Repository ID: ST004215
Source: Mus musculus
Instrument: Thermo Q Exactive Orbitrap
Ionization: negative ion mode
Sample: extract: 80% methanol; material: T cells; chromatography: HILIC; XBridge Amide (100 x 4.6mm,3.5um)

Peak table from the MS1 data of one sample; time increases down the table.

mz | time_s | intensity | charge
254.9676 | 547 | 6.5e4 | -
156.9839 | 547 | 5.3e4 | -
160.9115 | 547 | 4.5e4 | -
187.0514 | 547 | 3.0e4 | -
231.1349 | 547 | 2.6e4 | -
175.0248 | 549 | 4.0e5 | -
68.0142 | 549 | 1.3e5 | -
204.0334 | 549 | 6.3e4 | -
141.0227 | 549 | 6.3e4 | -
87.0454 | 549 | 3.8e4 | -
207.0888 | 549 | 3.8e4 | -
132.0667 | 549 | 3.4e4 | -
110.0358 | 549 | 3.4e4 | -
195.0774 | 549 | 3.1e4 | -
211.0916 | 549 | 3.0e4 | -
89.0477 | 550 | 2.6e5 | -
128.0404 | 550 | 1.8e5 | -
136.8916 | 550 | 1.6e5 | -
127.9973 | 550 | 7.2e4 | -
72.0092 | 550 | 7.2e4 | -
135.8947 | 550 | 5.7e4 | -
200.1292 | 550 | 4.3e4 | -
126.0037 | 550 | 4.1e4 | -
168.0666 | 550 | 2.9e4 | -
152.0435 | 550 | 2.8e4 | -
89.0150 | 552 | 1.7e5 | -
130.0984 | 552 | 8.0e4 | -
90.0307 | 552 | 6.2e4 | -
116.0581 | 552 | 4.2e4 | -
108.0455 | 552 | 3.6e4 | -
195.0510 | 554 | 4.3e5 | 1
103.0036 | 554 | 2.9e5 | -
99.0087 | 554 | 1.2e5 | -
124.0512 | 554 | 3.4e4 | -
192.0336 | 554 | 3.1e4 | -
73.0296 | 555 | 4.5e5 | -
116.0675 | 555 | 1.4e5 | -
143.0212 | 555 | 1.0e5 | -
94.9251 | 555 | 5.2e4 | -
100.0402 | 555 | 3.0e4 | -
